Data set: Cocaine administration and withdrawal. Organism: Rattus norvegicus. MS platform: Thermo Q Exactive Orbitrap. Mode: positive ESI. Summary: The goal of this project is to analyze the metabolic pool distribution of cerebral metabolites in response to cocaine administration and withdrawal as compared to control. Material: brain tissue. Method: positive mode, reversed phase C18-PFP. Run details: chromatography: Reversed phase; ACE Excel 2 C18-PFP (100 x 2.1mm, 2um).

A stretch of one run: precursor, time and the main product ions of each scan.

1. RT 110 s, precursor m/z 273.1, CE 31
mz,intensity
84.2,4
86.1,26
129.1,7
186.2,4
215.2,9
223.3,100
243.1,23
255.2,5
260.2,5
261.1,5
267.1,5

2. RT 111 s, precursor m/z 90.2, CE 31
mz,intensity
61.4,26
62.1,39
72.1,100
73.2,9
90.1,6

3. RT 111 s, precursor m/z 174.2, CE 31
mz,intensity
127.2,25
128.2,100
157.1,4

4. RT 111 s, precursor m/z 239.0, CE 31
mz,intensity
193.0,100
221.0,12
222.0,22

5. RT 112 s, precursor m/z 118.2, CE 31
mz,intensity
72.1,100

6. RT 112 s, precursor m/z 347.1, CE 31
mz,intensity
128.2,5
174.3,100

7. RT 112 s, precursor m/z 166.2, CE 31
mz,intensity
120.1,100
149.1,4

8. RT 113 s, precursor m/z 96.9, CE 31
mz,intensity
69.1,100

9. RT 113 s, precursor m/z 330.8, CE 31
mz,intensity
120.2,6
166.1,100

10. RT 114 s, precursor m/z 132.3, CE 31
mz,intensity
86.1,100

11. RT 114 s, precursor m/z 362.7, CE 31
mz,intensity
166.2,4
200.2,4
287.2,6
316.2,7
344.1,100
345.1,14

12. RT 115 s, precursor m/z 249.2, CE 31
mz,intensity
81.2,12
85.1,24
95.2,19
109.1,5
113.1,24
121.1,5
122.2,19
137.1,100
138.1,9
148.2,4
153.3,4
176.1,5
178.1,39
179.2,7
193.1,7
204.1,6
221.2,16
222.2,4
249.2,21

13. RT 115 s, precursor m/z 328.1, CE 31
mz,intensity
310.2,100

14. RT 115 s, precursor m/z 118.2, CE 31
mz,intensity
72.1,100

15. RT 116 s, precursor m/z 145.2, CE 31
mz,intensity
85.1,100
86.1,5
127.1,36

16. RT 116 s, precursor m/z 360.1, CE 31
mz,intensity
180.1,4
198.1,100

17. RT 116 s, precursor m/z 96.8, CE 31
mz,intensity
55.1,13
68.1,6
69.2,100
79.3,32

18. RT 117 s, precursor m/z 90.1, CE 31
mz,intensity
60.5,4
61.6,39
62.2,23
72.1,100
73.2,7

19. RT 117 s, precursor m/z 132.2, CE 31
mz,intensity
86.1,100

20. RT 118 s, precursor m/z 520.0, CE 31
mz,intensity
196.1,100
358.0,27

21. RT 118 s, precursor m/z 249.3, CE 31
mz,intensity
72.1,4
81.1,11
85.1,22
95.2,19
109.1,6
113.0,23
121.1,6
122.1,17
137.1,100
138.2,10
153.1,5
176.2,6
178.1,39
179.2,9
193.2,5
221.2,14
249.2,25

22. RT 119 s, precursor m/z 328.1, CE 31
mz,intensity
310.1,100

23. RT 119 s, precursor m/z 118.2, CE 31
mz,intensity
72.1,100

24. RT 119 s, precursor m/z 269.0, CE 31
mz,intensity
206.0,13
223.1,29
252.0,100
253.1,5

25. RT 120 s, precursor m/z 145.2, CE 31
mz,intensity
85.1,100
86.2,7
99.1,4
103.2,4
127.1,51

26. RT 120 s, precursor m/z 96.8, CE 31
mz,intensity
55.1,42
56.2,7
69.1,100
79.1,49
97.1,25

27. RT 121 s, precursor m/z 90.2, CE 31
mz,intensity
60.9,11
61.9,51
72.1,100
73.2,9

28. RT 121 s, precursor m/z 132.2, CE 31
mz,intensity
86.2,100

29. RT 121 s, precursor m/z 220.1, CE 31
mz,intensity
90.1,39
116.1,5
184.1,25
202.1,100

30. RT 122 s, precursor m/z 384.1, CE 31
mz,intensity
252.1,100
